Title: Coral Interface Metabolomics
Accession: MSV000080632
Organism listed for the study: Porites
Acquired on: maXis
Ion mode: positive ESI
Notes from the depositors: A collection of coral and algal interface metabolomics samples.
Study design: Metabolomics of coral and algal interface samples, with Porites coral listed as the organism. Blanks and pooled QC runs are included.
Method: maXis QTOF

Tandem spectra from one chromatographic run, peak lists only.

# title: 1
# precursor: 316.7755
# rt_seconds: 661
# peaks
(80.946, 100%)
(82.942, 59%)
(110.071, 46%)
(120.932, 42%)
(125.021, 51%)
(140.902, 44%)
(142.895, 43%)
(151.018, 60%)
(176.146, 46%)
(198.863, 60%)
(202.096, 53%)
(204.048, 53%)
(225.088, 67%)
(236.136, 44%)
(256.138, 55%)
(256.262, 53%)
(258.143, 56%)
(260.008, 44%)

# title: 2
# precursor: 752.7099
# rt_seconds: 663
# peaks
(254.825, 29%)
(256.817, 34%)
(372.737, 35%)
(374.788, 13%)
(376.735, 19%)
(378.738, 18%)
(428.697, 72%)
(429.737, 29%)
(430.699, 82%)
(431.730, 25%)
(432.692, 100%)
(434.691, 45%)
(436.693, 15%)
(481.693, 18%)
(486.659, 21%)
(488.653, 76%)
(490.659, 34%)
(544.613, 13%)

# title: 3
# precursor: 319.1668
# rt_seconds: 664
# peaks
(82.942, 14%)
(160.111, 13%)
(173.099, 13%)
(199.094, 10%)
(206.040, 10%)
(212.102, 15%)
(213.112, 46%)
(230.078, 10%)
(236.108, 12%)
(237.110, 16%)
(238.113, 10%)
(246.220, 12%)
(253.168, 12%)
(261.073, 10%)
(275.912, 13%)
(278.137, 21%)
(317.148, 14%)
(319.166, 100%)

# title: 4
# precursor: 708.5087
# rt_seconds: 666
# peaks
(147.013, 14%)
(232.068, 13%)
(254.821, 24%)
(277.127, 16%)
(293.171, 14%)
(348.118, 14%)
(378.309, 14%)
(429.273, 14%)
(495.267, 59%)
(496.272, 32%)
(551.328, 85%)
(552.324, 12%)
(607.393, 100%)
(608.391, 30%)
(609.385, 13%)
(663.389, 15%)
(663.446, 76%)
(664.459, 63%)

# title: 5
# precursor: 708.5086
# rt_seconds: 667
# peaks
(87.050, 8%)
(137.076, 9%)
(256.812, 9%)
(311.817, 8%)
(312.775, 12%)
(429.800, 9%)
(439.203, 16%)
(495.266, 35%)
(496.264, 21%)
(551.328, 49%)
(552.331, 32%)
(607.384, 100%)
(607.454, 9%)
(608.396, 46%)
(609.386, 9%)
(663.449, 67%)
(664.461, 23%)
(665.461, 10%)

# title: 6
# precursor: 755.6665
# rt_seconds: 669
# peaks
(254.825, 21%)
(256.821, 26%)
(370.742, 23%)
(372.735, 46%)
(376.730, 26%)
(428.700, 21%)
(430.699, 64%)
(432.694, 69%)
(432.752, 16%)
(434.690, 40%)
(436.686, 18%)
(485.703, 16%)
(486.659, 24%)
(487.691, 19%)
(488.654, 100%)
(489.028, 17%)
(544.617, 21%)
(546.617, 35%)

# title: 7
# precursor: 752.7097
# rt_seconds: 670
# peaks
(254.825, 38%)
(256.820, 29%)
(370.756, 18%)
(372.738, 24%)
(374.732, 26%)
(376.734, 23%)
(425.737, 20%)
(427.738, 31%)
(428.700, 56%)
(430.696, 86%)
(432.694, 100%)
(434.693, 55%)
(483.699, 21%)
(485.698, 19%)
(486.658, 48%)
(488.652, 82%)
(488.743, 18%)
(490.651, 30%)

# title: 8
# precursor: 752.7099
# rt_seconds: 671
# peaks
(254.823, 22%)
(256.823, 30%)
(370.739, 28%)
(372.741, 30%)
(374.735, 40%)
(376.731, 26%)
(428.705, 37%)
(429.734, 16%)
(430.699, 67%)
(431.733, 20%)
(432.695, 100%)
(434.692, 44%)
(480.757, 19%)
(483.698, 35%)
(485.699, 26%)
(486.658, 36%)
(487.701, 16%)
(488.656, 62%)

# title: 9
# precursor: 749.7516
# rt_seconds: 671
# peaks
(254.818, 21%)
(256.818, 19%)
(369.775, 14%)
(370.746, 24%)
(372.737, 38%)
(374.736, 75%)
(376.731, 19%)
(425.744, 20%)
(427.734, 31%)
(428.700, 31%)
(429.739, 16%)
(430.697, 100%)
(432.693, 56%)
(482.742, 17%)
(483.701, 23%)
(485.700, 22%)
(486.656, 18%)
(490.652, 14%)

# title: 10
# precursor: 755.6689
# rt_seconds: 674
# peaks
(254.828, 17%)
(256.818, 21%)
(330.751, 18%)
(372.739, 31%)
(374.732, 17%)
(376.740, 19%)
(428.705, 24%)
(430.698, 46%)
(432.698, 67%)
(434.690, 47%)
(436.691, 40%)
(485.694, 19%)
(486.656, 45%)
(488.657, 99%)
(490.652, 100%)
(492.650, 33%)
(544.615, 27%)
(546.613, 22%)

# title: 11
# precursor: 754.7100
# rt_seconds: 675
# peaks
(196.871, 22%)
(200.861, 21%)
(256.817, 33%)
(372.738, 34%)
(374.737, 31%)
(376.736, 33%)
(428.698, 35%)
(430.699, 87%)
(432.697, 88%)
(434.692, 97%)
(483.691, 23%)
(485.698, 24%)
(486.655, 53%)
(488.655, 100%)
(489.688, 23%)
(490.651, 87%)
(544.617, 34%)
(546.608, 25%)

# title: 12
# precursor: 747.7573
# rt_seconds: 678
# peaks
(254.826, 23%)
(369.785, 20%)
(371.778, 18%)
(372.737, 66%)
(374.739, 61%)
(376.731, 26%)
(422.775, 23%)
(423.749, 18%)
(424.789, 20%)
(425.743, 43%)
(427.736, 61%)
(428.702, 63%)
(429.736, 30%)
(430.697, 100%)
(478.730, 22%)
(479.779, 22%)
(481.709, 20%)
(483.689, 51%)

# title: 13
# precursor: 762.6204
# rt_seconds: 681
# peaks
(254.822, 30%)
(258.816, 37%)
(312.779, 26%)
(314.776, 28%)
(316.782, 31%)
(430.693, 54%)
(432.694, 49%)
(434.692, 65%)
(486.658, 28%)
(488.653, 61%)
(490.652, 74%)
(497.670, 25%)
(546.614, 71%)
(548.613, 100%)
(550.613, 63%)
(552.607, 36%)
(602.583, 26%)
(604.573, 42%)

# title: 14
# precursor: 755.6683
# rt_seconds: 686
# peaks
(198.860, 15%)
(254.821, 35%)
(256.821, 21%)
(258.819, 20%)
(312.780, 14%)
(372.738, 32%)
(374.733, 34%)
(428.697, 34%)
(429.740, 13%)
(430.692, 45%)
(432.691, 100%)
(434.692, 54%)
(436.677, 19%)
(486.657, 31%)
(488.654, 94%)
(544.620, 21%)
(546.618, 34%)
(724.507, 15%)

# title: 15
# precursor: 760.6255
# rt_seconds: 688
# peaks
(164.916, 29%)
(196.868, 33%)
(254.828, 42%)
(258.815, 25%)
(347.052, 20%)
(370.734, 43%)
(372.734, 47%)
(374.732, 28%)
(430.699, 67%)
(432.690, 52%)
(434.696, 44%)
(486.660, 41%)
(488.652, 63%)
(490.651, 100%)
(544.610, 21%)
(546.610, 100%)
(548.610, 63%)
(550.608, 55%)

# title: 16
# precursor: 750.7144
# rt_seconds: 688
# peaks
(254.823, 17%)
(256.817, 28%)
(314.785, 17%)
(318.778, 15%)
(370.740, 33%)
(372.735, 34%)
(374.733, 57%)
(425.740, 18%)
(427.732, 17%)
(428.700, 33%)
(429.731, 22%)
(430.697, 100%)
(432.693, 86%)
(434.690, 41%)
(483.700, 24%)
(485.696, 18%)
(486.661, 26%)
(488.654, 21%)

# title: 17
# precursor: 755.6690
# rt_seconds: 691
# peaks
(80.950, 16%)
(254.820, 19%)
(256.819, 40%)
(372.743, 23%)
(374.732, 23%)
(376.729, 19%)
(428.698, 29%)
(429.737, 16%)
(430.696, 52%)
(432.694, 47%)
(434.688, 70%)
(436.686, 19%)
(483.708, 16%)
(486.659, 42%)
(487.690, 20%)
(488.654, 100%)
(490.654, 82%)
(544.614, 39%)

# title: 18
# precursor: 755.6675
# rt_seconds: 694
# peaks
(254.823, 27%)
(256.821, 25%)
(280.833, 17%)
(312.781, 20%)
(370.742, 38%)
(374.735, 44%)
(428.699, 40%)
(430.695, 44%)
(432.693, 74%)
(434.690, 93%)
(438.686, 20%)
(485.695, 27%)
(487.691, 23%)
(488.654, 93%)
(490.652, 100%)
(492.652, 48%)
(540.695, 18%)
(546.608, 18%)

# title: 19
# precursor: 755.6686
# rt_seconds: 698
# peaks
(256.818, 36%)
(314.779, 17%)
(372.737, 19%)
(374.738, 12%)
(376.734, 23%)
(428.697, 20%)
(430.695, 31%)
(432.696, 71%)
(434.689, 49%)
(436.686, 13%)
(485.695, 14%)
(486.656, 30%)
(487.692, 20%)
(488.656, 100%)
(490.651, 52%)
(492.653, 29%)
(544.618, 20%)
(546.617, 24%)

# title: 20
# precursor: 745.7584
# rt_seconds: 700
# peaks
(233.031, 18%)
(254.824, 28%)
(258.814, 22%)
(365.782, 19%)
(367.782, 22%)
(369.780, 30%)
(370.744, 60%)
(372.739, 100%)
(374.736, 45%)
(422.786, 22%)
(423.745, 22%)
(425.737, 26%)
(427.736, 44%)
(428.703, 36%)
(430.692, 29%)
(432.697, 26%)
(477.779, 23%)
(679.593, 19%)

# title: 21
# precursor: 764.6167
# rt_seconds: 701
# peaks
(254.823, 39%)
(256.823, 42%)
(258.821, 26%)
(312.782, 28%)
(316.782, 19%)
(374.736, 20%)
(428.703, 25%)
(430.694, 47%)
(432.694, 100%)
(434.693, 46%)
(488.656, 67%)
(492.651, 23%)
(546.616, 28%)
(548.612, 47%)
(550.607, 47%)
(552.608, 25%)
(606.568, 68%)
(608.565, 26%)

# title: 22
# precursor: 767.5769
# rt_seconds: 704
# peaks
(196.865, 43%)
(254.824, 45%)
(256.823, 61%)
(258.816, 61%)
(365.785, 35%)
(370.742, 35%)
(372.739, 76%)
(374.735, 60%)
(430.699, 38%)
(432.693, 64%)
(488.655, 96%)
(490.654, 100%)
(492.652, 58%)
(546.616, 46%)
(550.608, 44%)
(552.602, 47%)
(606.568, 68%)
(608.569, 46%)

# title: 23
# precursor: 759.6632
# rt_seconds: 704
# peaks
(101.068, 34%)
(254.823, 52%)
(256.822, 49%)
(258.814, 34%)
(312.783, 32%)
(370.740, 25%)
(372.738, 35%)
(428.694, 29%)
(430.695, 53%)
(432.692, 75%)
(436.695, 22%)
(488.657, 58%)
(490.651, 100%)
(492.651, 73%)
(544.613, 24%)
(546.619, 90%)
(548.611, 59%)
(550.619, 33%)

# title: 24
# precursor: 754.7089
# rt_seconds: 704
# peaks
(196.864, 14%)
(254.825, 21%)
(256.821, 32%)
(258.821, 22%)
(372.739, 42%)
(374.734, 17%)
(376.729, 19%)
(428.699, 59%)
(430.698, 94%)
(432.693, 49%)
(434.692, 34%)
(483.715, 26%)
(485.696, 25%)
(486.659, 15%)
(487.691, 23%)
(488.658, 100%)
(490.656, 55%)
(492.655, 36%)

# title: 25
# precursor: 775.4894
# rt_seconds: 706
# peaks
(198.862, 33%)
(254.825, 30%)
(256.819, 100%)
(314.775, 37%)
(316.777, 28%)
(348.940, 24%)
(372.733, 59%)
(374.733, 29%)
(376.725, 36%)
(397.758, 27%)
(428.697, 29%)
(430.695, 52%)
(432.690, 55%)
(488.654, 31%)
(490.653, 28%)
(548.606, 33%)
(550.609, 24%)
(608.565, 29%)

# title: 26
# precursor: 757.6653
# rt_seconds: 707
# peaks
(254.826, 18%)
(256.818, 52%)
(314.783, 25%)
(370.737, 24%)
(372.737, 35%)
(376.730, 21%)
(428.703, 28%)
(430.697, 33%)
(432.694, 35%)
(434.691, 45%)
(436.688, 18%)
(486.657, 45%)
(488.654, 96%)
(490.651, 100%)
(540.706, 20%)
(544.625, 24%)
(546.614, 64%)
(548.609, 49%)

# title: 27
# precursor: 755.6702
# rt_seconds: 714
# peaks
(254.823, 21%)
(256.818, 15%)
(258.814, 17%)
(312.783, 15%)
(372.739, 21%)
(374.732, 21%)
(428.697, 25%)
(430.695, 33%)
(432.693, 52%)
(434.693, 25%)
(436.687, 17%)
(485.692, 21%)
(486.654, 43%)
(488.654, 100%)
(490.651, 73%)
(543.664, 13%)
(544.623, 30%)
(546.613, 20%)

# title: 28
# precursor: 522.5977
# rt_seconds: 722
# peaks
(76.108, 14%)
(80.948, 13%)
(113.996, 21%)
(139.071, 13%)
(140.918, 13%)
(164.021, 17%)
(175.085, 14%)
(185.109, 16%)
(190.020, 13%)
(233.021, 14%)
(234.036, 15%)
(258.815, 14%)
(270.314, 21%)
(282.141, 18%)
(291.917, 14%)
(331.387, 16%)
(457.304, 14%)
(522.594, 100%)

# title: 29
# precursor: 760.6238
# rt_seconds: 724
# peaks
(80.945, 41%)
(196.870, 22%)
(198.861, 33%)
(254.823, 28%)
(256.819, 31%)
(258.814, 30%)
(372.742, 21%)
(374.735, 30%)
(432.694, 52%)
(434.691, 24%)
(436.686, 23%)
(486.661, 44%)
(488.656, 26%)
(490.652, 100%)
(546.611, 89%)
(548.612, 96%)
(550.609, 49%)
(604.571, 29%)

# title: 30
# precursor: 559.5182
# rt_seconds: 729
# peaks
(144.979, 6%)
(162.994, 7%)
(163.990, 6%)
(176.028, 7%)
(181.056, 6%)
(198.860, 6%)
(214.139, 6%)
(223.079, 6%)
(231.062, 7%)
(254.824, 7%)
(256.090, 6%)
(283.264, 7%)
(306.283, 7%)
(318.193, 8%)
(378.063, 8%)
(447.255, 6%)
(503.000, 6%)
(559.514, 100%)

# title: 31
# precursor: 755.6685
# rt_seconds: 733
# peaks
(254.826, 35%)
(256.822, 58%)
(316.770, 20%)
(370.742, 35%)
(372.733, 72%)
(376.727, 21%)
(428.699, 21%)
(429.734, 19%)
(430.694, 76%)
(432.691, 54%)
(434.689, 29%)
(486.665, 39%)
(487.695, 26%)
(488.658, 73%)
(490.654, 100%)
(490.759, 18%)
(492.654, 33%)
(544.625, 29%)

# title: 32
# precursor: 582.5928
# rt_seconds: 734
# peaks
(87.975, 14%)
(134.072, 14%)
(196.859, 13%)
(198.862, 25%)
(243.157, 17%)
(258.817, 25%)
(268.014, 15%)
(281.296, 19%)
(282.279, 100%)
(283.279, 22%)
(299.268, 16%)
(299.305, 44%)
(300.307, 16%)
(379.215, 14%)
(484.157, 18%)
(519.520, 13%)
(537.532, 20%)
(579.499, 18%)

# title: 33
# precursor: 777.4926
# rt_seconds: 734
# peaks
(196.865, 18%)
(198.860, 18%)
(254.824, 34%)
(256.820, 100%)
(258.815, 35%)
(314.773, 27%)
(318.775, 17%)
(370.740, 46%)
(372.738, 50%)
(374.733, 37%)
(428.700, 24%)
(430.696, 46%)
(432.695, 43%)
(434.690, 32%)
(488.654, 40%)
(566.596, 21%)
(608.569, 26%)
(668.518, 18%)

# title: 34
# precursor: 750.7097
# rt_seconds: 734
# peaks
(93.016, 18%)
(213.119, 19%)
(245.902, 25%)
(254.824, 35%)
(256.818, 35%)
(370.741, 26%)
(372.736, 68%)
(374.734, 46%)
(376.731, 28%)
(427.738, 21%)
(428.698, 46%)
(430.694, 70%)
(432.694, 100%)
(434.689, 52%)
(483.696, 39%)
(486.653, 45%)
(488.702, 25%)
(560.521, 21%)

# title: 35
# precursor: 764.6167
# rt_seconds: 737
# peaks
(198.861, 28%)
(254.822, 100%)
(256.820, 60%)
(258.825, 33%)
(314.778, 29%)
(370.739, 54%)
(372.741, 34%)
(428.703, 33%)
(432.695, 35%)
(434.692, 62%)
(486.661, 35%)
(488.654, 49%)
(490.659, 61%)
(548.609, 69%)
(550.611, 55%)
(552.602, 34%)
(604.573, 35%)
(606.566, 30%)

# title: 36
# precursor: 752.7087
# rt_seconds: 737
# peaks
(198.864, 20%)
(211.098, 19%)
(254.828, 37%)
(256.819, 28%)
(258.819, 22%)
(279.772, 18%)
(372.737, 33%)
(374.734, 31%)
(376.733, 25%)
(428.702, 37%)
(430.697, 72%)
(432.693, 93%)
(434.693, 51%)
(436.706, 30%)
(485.696, 48%)
(486.654, 33%)
(488.653, 100%)
(490.652, 39%)

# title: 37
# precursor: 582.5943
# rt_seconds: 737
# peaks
(87.976, 16%)
(132.011, 14%)
(133.080, 13%)
(138.067, 14%)
(216.920, 14%)
(231.098, 12%)
(233.023, 16%)
(281.295, 29%)
(281.340, 13%)
(282.277, 100%)
(283.282, 13%)
(299.310, 55%)
(339.245, 14%)
(372.736, 14%)
(484.166, 14%)
(536.592, 15%)
(537.526, 14%)
(580.502, 15%)

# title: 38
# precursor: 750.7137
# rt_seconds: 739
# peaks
(198.860, 27%)
(254.824, 20%)
(256.820, 37%)
(370.747, 24%)
(372.736, 36%)
(374.740, 50%)
(376.734, 22%)
(425.731, 22%)
(427.733, 24%)
(428.698, 23%)
(430.696, 100%)
(432.691, 79%)
(434.692, 43%)
(482.737, 20%)
(483.700, 36%)
(485.697, 26%)
(486.656, 20%)
(488.657, 32%)

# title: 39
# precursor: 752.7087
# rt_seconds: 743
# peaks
(254.821, 19%)
(256.819, 39%)
(374.733, 44%)
(376.727, 20%)
(425.744, 19%)
(427.735, 16%)
(428.696, 47%)
(430.695, 63%)
(432.695, 79%)
(434.691, 49%)
(482.739, 17%)
(483.701, 38%)
(485.701, 26%)
(486.663, 36%)
(488.658, 100%)
(490.652, 61%)
(492.650, 22%)
(541.659, 26%)

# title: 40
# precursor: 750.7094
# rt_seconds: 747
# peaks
(254.820, 17%)
(256.823, 32%)
(370.743, 20%)
(372.736, 44%)
(374.731, 49%)
(376.731, 34%)
(389.102, 16%)
(427.737, 22%)
(428.696, 70%)
(429.729, 18%)
(430.695, 100%)
(432.691, 80%)
(434.691, 48%)
(434.751, 25%)
(480.750, 23%)
(485.691, 20%)
(486.651, 35%)
(490.656, 19%)

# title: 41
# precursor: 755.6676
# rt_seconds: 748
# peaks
(254.821, 24%)
(256.820, 25%)
(312.779, 16%)
(370.737, 23%)
(374.739, 16%)
(376.729, 20%)
(430.698, 42%)
(431.720, 19%)
(432.692, 100%)
(434.695, 27%)
(436.698, 21%)
(486.658, 21%)
(487.690, 23%)
(488.170, 14%)
(488.652, 77%)
(488.740, 17%)
(544.617, 20%)
(546.609, 23%)

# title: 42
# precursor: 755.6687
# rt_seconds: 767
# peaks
(176.065, 20%)
(221.086, 43%)
(233.022, 22%)
(254.822, 30%)
(281.080, 23%)
(341.017, 18%)
(372.735, 21%)
(374.734, 25%)
(415.037, 24%)
(430.695, 57%)
(432.698, 88%)
(434.689, 21%)
(436.689, 24%)
(486.653, 46%)
(488.656, 94%)
(490.653, 100%)
(546.613, 19%)
(654.340, 18%)

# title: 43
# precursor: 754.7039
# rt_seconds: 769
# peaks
(256.822, 25%)
(314.785, 18%)
(370.742, 17%)
(372.727, 18%)
(374.736, 23%)
(428.703, 29%)
(429.104, 16%)
(430.695, 61%)
(432.694, 63%)
(434.691, 38%)
(436.684, 14%)
(483.699, 26%)
(486.657, 30%)
(487.694, 26%)
(488.655, 100%)
(489.693, 16%)
(490.653, 94%)
(544.611, 27%)

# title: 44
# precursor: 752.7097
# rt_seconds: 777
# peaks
(198.859, 33%)
(256.822, 34%)
(313.016, 18%)
(372.736, 29%)
(374.736, 35%)
(376.733, 49%)
(428.697, 47%)
(429.741, 22%)
(430.698, 100%)
(432.695, 66%)
(434.688, 48%)
(436.686, 26%)
(478.752, 20%)
(483.698, 21%)
(486.661, 32%)
(488.654, 92%)
(490.652, 37%)
(492.655, 23%)

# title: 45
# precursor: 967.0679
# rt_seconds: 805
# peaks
(122.058, 14%)
(127.039, 13%)
(253.134, 13%)
(274.220, 9%)
(279.077, 9%)
(558.828, 11%)
(622.727, 11%)
(712.461, 9%)
(775.244, 11%)
(832.520, 11%)
(840.361, 9%)
(845.654, 11%)
(849.022, 11%)
(890.323, 9%)
(922.007, 100%)
(923.006, 15%)
(924.133, 11%)
(964.508, 9%)

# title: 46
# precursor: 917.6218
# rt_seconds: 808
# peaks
(96.931, 59%)
(116.046, 78%)
(181.082, 67%)
(251.123, 56%)
(351.987, 66%)
(657.573, 57%)
(699.626, 74%)
(783.680, 51%)
(812.912, 67%)
(817.527, 56%)
(832.623, 48%)
(840.990, 54%)
(858.810, 59%)
(894.522, 52%)
(898.051, 69%)
(904.359, 66%)
(915.037, 100%)
(917.630, 74%)

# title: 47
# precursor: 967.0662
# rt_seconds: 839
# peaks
(190.031, 12%)
(209.081, 9%)
(221.071, 6%)
(399.211, 8%)
(518.947, 10%)
(590.722, 9%)
(674.728, 8%)
(698.637, 12%)
(721.866, 8%)
(735.798, 12%)
(747.790, 6%)
(764.549, 9%)
(785.773, 6%)
(818.214, 10%)
(892.661, 12%)
(922.004, 100%)
(922.121, 10%)
(923.010, 28%)
